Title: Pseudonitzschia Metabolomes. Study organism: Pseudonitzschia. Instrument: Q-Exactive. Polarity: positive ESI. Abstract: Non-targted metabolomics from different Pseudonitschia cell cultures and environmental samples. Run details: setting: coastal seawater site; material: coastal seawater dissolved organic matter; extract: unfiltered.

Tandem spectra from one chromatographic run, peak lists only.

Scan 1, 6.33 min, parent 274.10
182.990 100
166.995 88
251.089 82
173.006 25
168.975 13

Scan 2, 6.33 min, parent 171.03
148.018 100
97.008 75
130.008 58
120.024 45
78.997 9

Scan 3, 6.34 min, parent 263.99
222.961 100
173.006 25
240.972 24
241.105 22
178.971 13
235.993 4

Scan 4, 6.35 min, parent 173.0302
150.014 100
122.019 67
132.004 22
99.003 11

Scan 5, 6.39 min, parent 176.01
125.003 100
106.992 38
97.008 26
158.003 23
176.014 16
148.019 8
166.029 7
78.997 4

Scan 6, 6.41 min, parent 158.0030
125.002 100
106.992 47
97.008 44
78.997 10

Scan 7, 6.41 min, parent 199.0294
125.002 100
158.003 46
106.992 44
176.013 28
97.008 19
78.997 4

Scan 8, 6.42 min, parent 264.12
222.961 100
173.006 31
241.105 24
240.972 24
178.971 14
264.121 13

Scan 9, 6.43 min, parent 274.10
182.990 100
166.995 97
251.089 81
173.006 33
168.975 14

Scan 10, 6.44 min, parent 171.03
148.019 100
97.008 75
130.008 56
120.024 46
78.997 10

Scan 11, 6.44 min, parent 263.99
222.961 100
173.006 27
240.972 23
241.105 22
178.971 14
235.993 5

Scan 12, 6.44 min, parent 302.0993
279.084 100
182.990 65
194.990 57
176.979 5

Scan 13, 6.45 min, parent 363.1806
363.180 100
345.171 49
299.163 37
327.159 33
317.175 20
271.169 18
303.158 17
345.131 16
225.127 14
105.070 14
145.102 14
205.123 13
271.133 13
317.138 13
131.085 13
107.086 13
211.112 12
229.123 12
257.154 12
171.117 12
119.086 12
109.065 12
187.112 12
239.143 11
281.154 11
93.070 11
133.101 11
143.086 11

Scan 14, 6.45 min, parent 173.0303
150.014 100
122.019 65
132.004 21
99.003 11

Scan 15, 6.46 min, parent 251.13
222.961 100
178.971 30
240.972 24
194.966 5

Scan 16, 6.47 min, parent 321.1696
321.169 100
303.159 54
261.149 26
257.153 24
285.148 23
243.139 21
119.086 19
157.101 19
149.096 17
275.164 17
303.122 17
159.117 16
107.086 15
201.127 15
215.143 15
187.111 15
161.096 14
171.117 14
197.132 14
123.080 13
173.133 13
175.112 13
229.123 12
133.101 12
173.096 12
145.101 12
199.112 12
135.080 12

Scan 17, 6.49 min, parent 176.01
125.003 100
106.992 38
97.008 26
158.003 23
176.014 16
148.019 8
166.029 8
78.997 5

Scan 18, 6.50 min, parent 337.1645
337.162 100
319.153 24
273.148 19
231.138 15
301.142 15
291.158 14
245.153 14
107.086 11
133.101 11
277.143 11
185.132 10
171.117 10
145.101 10
227.142 10
159.116 10
93.070 10
123.081 9
109.065 9
95.049 9
147.080 9
119.086 9
217.122 9
187.111 8
189.091 8
131.086 8
157.101 8
147.117 8
159.080 8

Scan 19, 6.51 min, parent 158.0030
125.002 100
106.992 47
97.008 45
78.997 10

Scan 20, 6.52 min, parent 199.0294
125.003 100
158.003 47
106.992 43
176.014 29
97.008 18
78.997 4

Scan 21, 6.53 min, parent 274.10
182.990 100
166.995 92
251.089 79
173.006 29
168.975 12

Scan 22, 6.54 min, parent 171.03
148.019 100
97.008 75
130.008 57
120.024 46
78.997 9

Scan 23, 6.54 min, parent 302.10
279.084 100
182.990 66
194.990 58
176.980 5
302.099 4

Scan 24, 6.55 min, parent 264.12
222.962 100
173.006 31
241.105 28
240.972 24
264.121 15
178.971 14
235.993 4
154.995 4

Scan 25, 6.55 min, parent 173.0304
150.014 100
122.019 66
132.004 21
99.003 12

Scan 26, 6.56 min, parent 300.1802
283.154 100
223.133 38
265.143 37
155.107 35
225.113 27
181.086 23
113.060 10
181.122 10
207.102 9
113.096 9
107.086 8
205.123 6
247.133 6
125.096 5
111.081 5
123.080 5
153.091 5
97.065 4
85.029 4
165.091 4

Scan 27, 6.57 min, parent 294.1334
122.060 100
192.102 39
248.128 22
136.076 21
164.071 20
266.139 20
294.136 19
94.065 18
230.118 13
232.133 11
292.150 9
206.117 8
124.076 7
277.144 7
210.113 6
95.049 6
164.107 5
276.125 5
190.086 4

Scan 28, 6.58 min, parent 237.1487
237.149 100
159.117 25
181.086 14
219.138 8
163.076 8
177.128 7
137.060 5
135.081 5
121.065 5
109.065 4
99.044 3
131.086 3
93.070 3
139.075 3
173.133 3
84.081 2
119.086 2
107.086 2
133.101 2
151.076 2
161.096 2
144.094 2
191.143 2
153.091 2
201.127 2
194.966 2
135.117 2
121.101 2

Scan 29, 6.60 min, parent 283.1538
223.133 100
181.086 79
265.144 79
107.086 73
236.973 53
125.096 52
205.122 51
225.112 47
283.153 46
247.133 45
163.112 44
218.964 39
113.060 39
181.123 36
207.101 36
95.086 33
219.139 33
121.102 32
177.128 31
123.081 31
165.091 31
233.118 30
119.086 29
159.117 29
93.070 28
237.149 26
111.081 26
145.101 25

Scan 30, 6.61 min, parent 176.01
125.003 100
106.992 37
97.008 26
158.003 24
176.014 16
148.019 9
166.029 7
78.997 4

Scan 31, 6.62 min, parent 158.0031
125.002 100
106.992 46
97.008 44
78.997 10

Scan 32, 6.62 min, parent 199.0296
125.003 100
158.003 47
106.992 44
176.013 29
97.008 19
78.997 4

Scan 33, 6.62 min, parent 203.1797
203.180 100
147.117 34
95.086 32
107.086 28
109.101 24
105.070 21
133.101 20
119.086 16
161.133 14
121.101 12
81.070 12
175.148 11
93.070 8
123.117 5
91.054 4
161.096 3
157.101 3
79.054 2
83.086 2
135.117 2
145.101 2
175.112 2
159.117 2
131.086 1
129.070 1

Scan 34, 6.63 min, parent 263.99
222.961 100
173.006 32
241.105 27
240.972 24
178.971 13
235.993 5
154.995 5

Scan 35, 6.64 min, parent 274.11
182.990 100
166.995 95
251.089 81
173.006 29
168.975 14
154.995 4

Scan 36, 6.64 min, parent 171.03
148.019 100
97.008 77
130.008 56
120.024 45
78.997 10

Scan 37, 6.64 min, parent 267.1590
111.044 100
209.118 86
109.101 53
173.096 51
249.148 43
191.107 41
207.138 36
189.128 34
267.158 32
93.070 29
145.101 28
181.123 26
121.101 24
161.133 22
163.112 21
109.065 21
213.128 18
99.081 17
95.086 16
119.086 15
231.138 14
147.117 13
107.086 12
105.070 12
175.002 11
133.101 11
135.117 11
151.076 11

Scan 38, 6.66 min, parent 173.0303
150.014 100
122.019 66
132.004 22
99.003 11

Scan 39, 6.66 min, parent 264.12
222.961 100
173.006 33
241.105 28
240.972 24
178.971 14
264.121 14
235.993 4
154.995 4

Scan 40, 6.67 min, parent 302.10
279.084 100
182.990 61
194.990 57
302.101 4

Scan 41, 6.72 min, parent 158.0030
125.002 100
106.992 48
97.008 45
78.997 11

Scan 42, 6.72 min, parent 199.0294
125.003 100
158.003 47
106.992 43
176.013 28
97.008 18

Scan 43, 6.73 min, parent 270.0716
270.072 100
247.056 61
149.060 40
252.061 10
121.029 9
238.108 7
212.144 5
219.025 5
221.118 3
229.046 3

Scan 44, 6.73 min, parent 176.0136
125.003 100
106.992 38
97.008 26
158.003 23
176.014 16
148.019 9
166.029 8
78.997 5

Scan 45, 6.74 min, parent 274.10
182.990 100
166.995 93
251.089 79
173.006 28
168.975 14

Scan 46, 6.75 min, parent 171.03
148.019 100
97.008 76
130.008 56
120.024 46
78.997 9

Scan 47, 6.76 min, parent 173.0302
150.014 100
122.019 66
132.004 21
99.003 11

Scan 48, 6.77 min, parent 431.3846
395.364 100
413.375 57
431.385 56
324.326 25
95.086 15
81.070 13
377.354 11
109.101 10
306.315 8
83.086 5
123.117 5
365.353 5
107.086 5
97.101 5
413.199 4

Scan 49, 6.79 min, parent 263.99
222.961 100
173.006 37
241.105 30
240.972 24
178.971 14
235.993 6
154.995 5

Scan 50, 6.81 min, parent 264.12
222.961 100
173.006 41
241.105 34
240.972 24
264.121 16
178.971 13
154.995 6
235.993 5

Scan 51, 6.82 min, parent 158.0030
125.002 100
106.992 47
97.008 46
78.997 10
